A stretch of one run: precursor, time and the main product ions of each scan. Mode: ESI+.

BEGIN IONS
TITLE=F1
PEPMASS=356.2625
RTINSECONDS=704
117.0864 999
354.2000 606
149.0750 440
110.9821 409
354.3577 393
279.0557 378
157.0524 370
295.1779 362
111.9798 338
109.0913 330
132.0789 330
340.2682 330
322.1890 315
312.0457 307
339.2398 307
132.1247 299
308.1294 275
324.1392 268
129.0443 260
310.1999 260
269.1002 212
337.1287 165
121.9193 87
END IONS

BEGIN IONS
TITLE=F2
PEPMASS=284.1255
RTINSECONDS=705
268.0916 999
282.0948 968
255.0961 679
130.0731 547
154.0570 534
282.1990 515
256.0977 471
267.0898 383
107.0563 346
119.0502 333
151.0343 302
109.0802 264
131.0614 258
102.0481 245
134.0757 239
270.0824 220
114.0473 207
121.0758 207
275.1460 207
281.0859 201
257.1183 151
265.8006 145
91.0447 119
130.1562 113
140.0688 113
265.1890 113
266.1064 107
135.0420 101
245.7717 101
267.0065 101
269.1021 69
END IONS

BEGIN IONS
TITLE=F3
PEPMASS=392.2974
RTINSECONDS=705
392.2923 999
377.2750 106
98.0919 83
120.0773 48
376.2588 35
373.1766 32
390.2605 32
349.2787 23
162.1284 20
121.0945 18
133.0771 18
320.2354 18
106.0824 17
148.1126 17
107.0759 16
334.0917 15
302.0995 15
292.9678 14
348.2704 14
360.1472 14
105.0675 14
294.1672 14
374.2202 14
110.0948 14
103.0481 13
284.1278 13
109.0937 13
336.2852 13
362.2546 12
302.0370 12
334.2245 12
264.0720 12
308.1164 12
378.3263 11
149.0179 11
275.1111 10
END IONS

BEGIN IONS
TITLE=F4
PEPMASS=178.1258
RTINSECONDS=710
105.0685 999
103.0517 190
106.0708 124
104.0532 46
END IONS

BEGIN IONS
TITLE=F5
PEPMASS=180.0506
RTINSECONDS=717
105.0677 999
103.0526 594
106.0764 331
148.0681 151
102.0360 134
124.0002 103
110.0492 100
109.0164 88
58.9911 83
117.0424 83
132.0400 71
END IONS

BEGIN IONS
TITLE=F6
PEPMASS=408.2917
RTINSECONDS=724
408.2864 999
406.2710 345
136.0746 86
105.0674 36
118.0674 32
406.1361 29
378.2470 27
262.1528 24
91.0495 22
391.2007 20
147.0854 19
364.2174 19
377.2379 19
117.0491 19
135.0807 19
281.1473 19
377.0298 19
289.0160 18
143.0787 18
401.2354 18
256.1681 17
98.0519 16
377.1074 16
374.1880 15
392.2928 15
372.1711 15
373.1926 14
376.2036 14
END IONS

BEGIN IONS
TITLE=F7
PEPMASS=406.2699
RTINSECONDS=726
406.2753 999
117.0564 91
288.0908 50
91.0537 44
358.2151 34
294.1083 31
392.2651 30
373.1037 29
159.0615 28
171.1194 28
128.0804 28
301.1317 28
389.2107 28
363.1898 27
289.1045 26
375.2057 26
391.2374 26
348.1859 23
94.0433 23
291.0069 23
300.2019 23
317.0171 23
333.2098 23
195.7687 22
283.1178 21
359.1046 19
107.0861 17
271.0741 17
295.6831 16
403.0909 14
270.1794 13
END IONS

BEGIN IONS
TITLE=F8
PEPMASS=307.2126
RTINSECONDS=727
263.0580 999
262.1292 972
288.1078 935
103.0437 687
289.0962 660
104.0410 486
106.0768 449
247.0897 449
141.0475 440
291.0714 440
134.0908 412
107.0981 358
288.2126 348
305.1248 312
276.1086 293
281.2052 229
194.9041 192
109.9518 174
136.0599 137
261.8770 137
275.9453 128
304.7886 128
289.8667 101
232.9532 64
273.1505 55
END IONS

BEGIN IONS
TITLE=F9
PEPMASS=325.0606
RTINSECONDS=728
310.0326 999
307.2127 266
307.0436 219
103.0506 216
309.1195 169
209.1396 166
107.0664 160
115.0663 153
109.0634 144
105.0761 141
122.0430 141
276.0281 135
135.0871 128
308.1649 119
263.0297 116
323.1957 113
273.1436 110
293.0341 110
271.2455 97
279.1766 97
305.1228 94
311.0288 85
269.0910 75
255.1409 72
257.0929 72
323.0823 69
256.1509 63
291.0236 53
262.1235 50
313.6993 47
309.8479 44
262.8732 41
END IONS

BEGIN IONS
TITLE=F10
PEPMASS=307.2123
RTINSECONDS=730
281.0923 999
105.0487 961
261.1106 942
104.0641 923
263.1017 923
289.1122 848
290.1493 848
161.0667 773
264.1812 773
152.1118 754
287.1312 735
194.1206 716
280.0711 679
134.0633 659
291.0918 565
137.0349 490
265.1446 396
END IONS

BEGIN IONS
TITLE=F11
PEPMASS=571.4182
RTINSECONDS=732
571.4190 999
569.3907 231
568.3740 96
553.4122 77
352.0370 71
288.0627 68
425.2842 68
280.0909 66
514.3476 63
130.0722 61
347.0953 61
312.2725 56
218.0069 54
452.1394 54
259.0512 49
568.2519 48
552.0977 43
455.2041 41
317.0714 40
303.0788 38
568.0374 36
535.1595 35
541.2678 35
396.0742 31
411.7949 28
493.1068 26
406.0994 23
410.7664 23
393.3493 20
448.0770 20
495.0152 20
569.0267 16
569.2342 16
565.7391 15
568.6016 15
568.8011 15
END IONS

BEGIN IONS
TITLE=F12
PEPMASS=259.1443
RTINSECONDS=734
122.0864 999
121.0719 971
122.0365 909
94.0425 895
123.0342 659
131.0569 583
137.0565 513
115.0735 381
96.0652 375
128.0637 361
102.0525 333
145.0701 333
108.0744 326
107.0466 291
154.9868 277
144.0553 271
105.0715 264
119.0703 243
140.0425 229
106.0678 173
95.0735 159
218.7821 90
103.0638 76
END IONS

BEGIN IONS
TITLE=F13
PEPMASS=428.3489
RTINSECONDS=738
428.3462 999
98.0916 54
426.2250 35
107.0936 29
385.1214 26
387.2276 24
109.0869 23
260.2362 23
96.0710 22
292.1495 21
326.1646 21
97.1066 20
139.1239 20
342.0097 18
413.2947 18
160.0729 17
262.0479 17
254.1000 17
289.0942 17
392.7505 16
112.1085 14
350.1097 13
412.3100 13
279.1687 12
410.3259 12
274.3349 10
414.0685 10
426.0156 8
409.8996 7
425.9294 7
169.0921 7
394.2873 6
END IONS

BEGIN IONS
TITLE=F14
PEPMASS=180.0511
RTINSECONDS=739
109.0089 999
91.0526 717
97.0062 302
121.0739 282
105.0727 267
164.0168 247
104.0453 209
137.0061 209
102.0485 204
136.0276 186
99.0070 169
165.0247 164
107.0457 151
119.0681 151
166.0314 151
122.0920 141
95.9793 138
110.0163 133
108.0437 126
92.0497 123
106.0429 116
147.0613 113
120.0341 111
143.0611 111
121.0134 108
140.0441 96
115.0502 91
130.0604 68
163.8551 53
96.1000 50
103.9292 43
109.9558 40
END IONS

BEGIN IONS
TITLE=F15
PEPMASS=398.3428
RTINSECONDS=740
398.3397 999
396.3251 441
98.0900 46
396.1896 39
349.3662 36
326.1396 32
126.1443 30
301.2076 30
273.9918 29
97.0865 29
131.0892 29
321.1325 29
322.1459 29
381.3428 28
365.2867 27
96.0758 26
130.0595 26
379.1823 26
190.1285 26
305.0837 26
298.2580 24
277.1196 22
105.0612 20
382.2132 20
395.3061 20
274.1206 18
396.6830 18
END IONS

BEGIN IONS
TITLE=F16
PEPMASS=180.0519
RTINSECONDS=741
91.0524 999
109.0159 408
180.0488 385
136.0228 363
105.0673 308
116.0460 299
137.0157 273
104.0459 267
133.0474 231
117.0585 212
129.0496 190
93.0621 183
118.0588 177
165.0219 177
153.0344 164
146.0558 161
94.0564 157
162.0369 157
90.0405 154
121.0431 145
95.9941 138
102.0382 125
108.0103 125
164.0405 125
111.0091 119
164.8074 119
103.0417 87
108.8851 87
166.0034 87
89.0317 80
155.0307 77
95.9420 71
93.9147 64
104.9666 64
134.0160 64
90.9497 61
END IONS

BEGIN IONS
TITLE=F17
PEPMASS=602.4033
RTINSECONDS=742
602.4008 999
480.9615 53
250.0862 51
301.0670 47
281.0620 46
270.0946 36
396.3380 34
477.2109 33
330.0873 32
380.3439 30
418.2244 29
272.0770 28
354.1919 28
458.2021 28
559.3484 27
558.3574 26
339.1185 25
572.0328 24
585.2966 24
600.6117 24
366.3216 23
388.0452 23
600.1650 23
381.4097 22
342.1161 20
588.3463 19
598.2511 19
432.8885 18
248.7923 15
381.3122 12
599.2357 12
326.7168 12
600.3451 12
98.0375 8
341.1602 7
447.1145 7
END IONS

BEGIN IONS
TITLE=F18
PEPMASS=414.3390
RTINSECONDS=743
414.3347 999
396.3200 109
412.3337 48
398.3608 35
98.0896 32
412.1079 26
399.3590 24
397.3232 22
144.1007 20
111.1171 20
178.1497 20
315.1039 19
253.1054 18
332.1537 18
385.2237 17
306.0969 17
308.1212 17
367.1271 17
99.0234 16
346.1894 16
378.3039 15
296.1647 14
377.2471 14
382.1854 14
132.0529 14
247.1230 14
285.1247 14
356.2800 14
411.3315 11
367.2276 11
303.2483 9
394.1895 9
139.8204 9
129.0663 8
310.7711 8
378.8984 6
END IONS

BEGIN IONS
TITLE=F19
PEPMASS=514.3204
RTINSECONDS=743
499.3464 999
303.1771 747
111.1132 643
117.0671 530
347.2022 443
436.3152 434
124.0620 408
291.1086 374
481.2850 374
99.0662 365
389.0979 339
118.0568 304
261.2019 304
325.1412 295
495.0371 295
321.0258 287
474.2100 287
479.2877 287
497.2054 278
276.1830 269
321.1064 269
437.2997 269
267.9713 261
350.2035 252
379.9577 252
511.3573 235
125.0958 217
339.1278 217
348.2084 217
500.3269 217
315.7403 209
384.3746 200
255.1747 191
481.9574 191
512.3563 191
374.1485 165
END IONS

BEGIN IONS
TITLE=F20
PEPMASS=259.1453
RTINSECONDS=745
259.1471 999
94.0383 555
137.0610 358
121.0797 321
122.0741 302
123.0918 168
108.0597 151
107.0559 117
96.0667 100
106.0417 74
133.0747 64
135.1012 63
105.0277 62
257.1597 60
120.0446 59
160.1064 57
139.1115 54
124.0566 51
114.0888 49
92.0416 39
113.0700 38
95.0533 34
138.0601 34
110.0034 29
93.0444 26
END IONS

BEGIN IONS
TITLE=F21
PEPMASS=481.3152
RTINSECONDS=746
481.3141 999
469.1692 54
475.0135 48
388.3105 45
479.2571 42
106.0762 38
292.1454 36
381.2468 33
351.1102 32
109.0639 31
217.0827 30
337.0911 30
338.1796 30
365.0901 28
381.0909 27
395.1717 27
186.9799 26
353.1203 26
416.1536 26
374.2284 25
427.3091 24
447.1787 24
463.3012 24
346.0579 23
315.0661 21
420.0985 21
309.1637 20
283.1318 19
461.1660 19
479.0679 17
339.2188 14
478.8947 14
334.2375 13
420.2234 13
END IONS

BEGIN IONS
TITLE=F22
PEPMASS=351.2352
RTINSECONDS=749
349.1918 999
274.0838 565
333.1195 400
109.1283 365
318.1366 317
299.1355 310
349.3308 310
334.1298 296
336.2241 296
122.0576 282
260.0823 282
262.0372 276
320.1722 276
294.1562 262
120.0354 255
121.0603 255
292.1298 248
332.1208 241
349.0291 200
337.0346 193
265.0810 186
309.0966 152
302.2417 138
110.0600 117
317.7149 110
229.7355 96
290.0963 96
46.0200 83
331.3521 62
END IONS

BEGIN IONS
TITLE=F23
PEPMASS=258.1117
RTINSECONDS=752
258.1090 999
121.0731 140
100.0199 94
122.0368 94
94.0375 92
135.0819 84
186.0828 82
162.0704 75
128.0470 74
131.0698 70
127.0728 67
126.9892 38
141.0638 37
56.0016 35
244.0797 30
125.8656 22
124.0499 17
END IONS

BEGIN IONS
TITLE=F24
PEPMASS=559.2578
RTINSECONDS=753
120.0798 999
523.3166 668
543.4016 468
107.0693 462
489.3754 431
507.3654 425
108.1095 387
312.1429 387
155.1192 375
458.2025 356
112.0449 350
392.2209 350
152.0746 343
311.1269 337
334.1770 300
516.2563 293
453.2564 281
99.0380 262
357.9220 262
412.1991 262
121.0869 256
308.0276 256
395.2797 256
489.5466 250
109.0962 244
255.0893 244
273.0996 244
471.3344 244
323.1849 237
310.1834 231
524.3466 231
374.1456 225
350.1933 219
335.2426 212
382.1600 212
472.2397 212
END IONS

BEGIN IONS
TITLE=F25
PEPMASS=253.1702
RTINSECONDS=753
154.0603 999
147.0887 843
155.0623 796
167.0694 624
105.0798 609
107.0418 546
120.0555 531
181.0633 531
251.0155 312
140.0587 203
END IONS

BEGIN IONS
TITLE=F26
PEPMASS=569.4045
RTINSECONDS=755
569.3998 999
567.4012 173
362.1398 51
549.3870 50
309.1843 48
424.1140 46
566.3271 46
567.1259 44
303.1471 42
333.0105 42
404.1155 42
290.2004 41
248.0612 40
465.0873 39
567.5732 38
291.1623 30
392.3001 29
491.1390 29
279.1140 28
289.2444 27
337.1262 27
551.4411 27
437.2917 26
551.0379 26
548.0784 23
328.7251 21
359.3280 20
564.4952 20
329.7079 10
427.3194 8
END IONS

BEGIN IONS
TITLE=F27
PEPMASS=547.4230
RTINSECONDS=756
439.3564 999
458.3642 454
267.2090 437
421.3369 387
105.0617 364
321.2327 351
121.1045 329
457.3582 320
110.0518 270
422.3744 270
476.3619 261
305.2455 239
299.2276 234
328.1078 225
130.0676 220
384.0377 216
287.1702 207
342.1408 207
131.0913 198
329.3109 198
530.3412 198
123.1189 189
416.0851 189
545.2224 189
529.3475 185
547.4300 185
109.1058 175
389.3253 175
107.0789 171
268.1028 166
417.2505 166
423.3761 166
475.3618 166
270.2058 162
447.1695 162
122.0993 158
END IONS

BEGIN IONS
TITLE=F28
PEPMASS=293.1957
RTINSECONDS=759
93.0467 999
121.1088 928
115.0471 839
100.0689 803
181.0975 785
101.0590 767
259.1386 749
105.0420 732
110.0267 732
275.7166 107
END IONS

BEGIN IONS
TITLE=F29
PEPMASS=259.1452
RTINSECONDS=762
109.0739 999
91.0519 437
119.0633 284
120.0519 226
103.0686 191
95.0562 180
90.0447 177
107.0551 177
152.0780 167
257.2807 167
172.0713 156
122.0773 149
257.1379 149
112.0372 132
198.0494 128
98.0555 121
106.0600 121
224.0621 118
151.0705 108
92.0514 83
118.9620 76
90.9964 73
256.8059 42
END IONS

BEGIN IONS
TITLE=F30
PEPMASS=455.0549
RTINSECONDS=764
440.0364 999
437.0465 734
441.0231 301
389.0301 239
361.0271 192
423.0364 182
274.0497 162
390.0350 162
438.0402 150
143.0699 148
453.3271 140
438.1780 127
365.0110 123
102.1241 111
329.0782 105
330.1016 105
377.3458 103
396.3344 99
107.1060 93
375.0240 93
269.1017 91
421.9977 91
439.0395 91
332.0643 89
348.1261 87
354.1045 87
277.0383 85
323.0011 85
394.0600 85
453.1962 85
117.0532 83
347.1395 83
393.8024 81
405.0069 79
293.1685 77
333.0437 77
END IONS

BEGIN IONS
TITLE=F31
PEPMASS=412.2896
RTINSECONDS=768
98.0900 999
410.2996 929
323.1991 662
131.0585 639
133.0805 639
395.2793 639
109.0471 616
274.1084 523
106.0633 500
384.3055 500
396.1780 488
410.1889 488
97.0598 476
99.0849 465
376.0872 453
105.0744 441
352.9413 441
377.2414 441
145.1057 430
333.8360 430
355.0368 418
121.0966 407
130.0989 395
138.1417 395
398.2834 383
395.1430 372
295.1968 360
313.1444 360
333.1572 267
410.7896 232
349.9016 221
258.1124 197
95.9824 186
350.1103 186
272.1301 151
283.0837 139
END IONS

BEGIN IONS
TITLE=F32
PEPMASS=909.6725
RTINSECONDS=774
399.3431 999
398.3412 628
400.3483 469
401.3508 46
END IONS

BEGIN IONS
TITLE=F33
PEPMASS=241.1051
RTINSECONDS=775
140.0530 999
115.0524 652
169.0718 557
167.0651 340
211.0816 292
116.0511 284
141.0482 257
113.0364 249
166.0551 197
212.0814 194
192.0569 107
115.1515 63
233.0791 63
END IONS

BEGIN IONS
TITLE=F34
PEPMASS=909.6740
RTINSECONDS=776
399.3439 999
398.3410 590
400.3487 399
401.3545 41
END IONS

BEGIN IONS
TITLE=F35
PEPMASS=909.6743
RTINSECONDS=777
399.3419 999
398.3397 645
400.3471 468
401.3499 63
END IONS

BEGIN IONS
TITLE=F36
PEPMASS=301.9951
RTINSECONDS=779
255.9927 999
256.9940 244
257.9896 128
284.1430 62
255.2522 58
299.1992 54
149.0497 53
240.9724 49
266.1570 41
END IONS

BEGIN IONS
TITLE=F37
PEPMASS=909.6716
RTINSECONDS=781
399.3445 999
398.3420 708
400.3452 446
END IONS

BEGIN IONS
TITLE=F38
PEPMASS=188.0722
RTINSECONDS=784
102.0433 999
117.0534 388
115.0538 302
129.0524 229
118.0623 199
134.0660 122
128.0543 116
104.0576 103
188.0696 103
145.0524 101
144.0860 99
146.0606 99
161.1047 94
130.0403 90
133.0542 90
101.0417 86
131.0565 84
89.0247 73
162.0516 71
119.0508 66
103.0476 64
130.1523 58
END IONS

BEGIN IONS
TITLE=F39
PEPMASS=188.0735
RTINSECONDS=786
102.0436 999
117.0564 401
129.0560 342
128.0490 219
103.0451 186
130.0597 95
160.0823 87
133.0522 80
118.0622 79
145.0544 56
END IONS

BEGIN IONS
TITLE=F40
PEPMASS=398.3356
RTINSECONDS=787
98.0933 999
126.1259 97
382.3112 82
99.0974 65
105.0690 44
396.3278 44
107.0847 42
END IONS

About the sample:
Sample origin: Bacteria (unidentified marine isolate)
Mass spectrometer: micrOTOF-Q II
Method: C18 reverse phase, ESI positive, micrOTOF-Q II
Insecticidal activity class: C
Extract: ethyl acetate
Medium: A1 liquid medium
Material: bacterial culture extract
Title: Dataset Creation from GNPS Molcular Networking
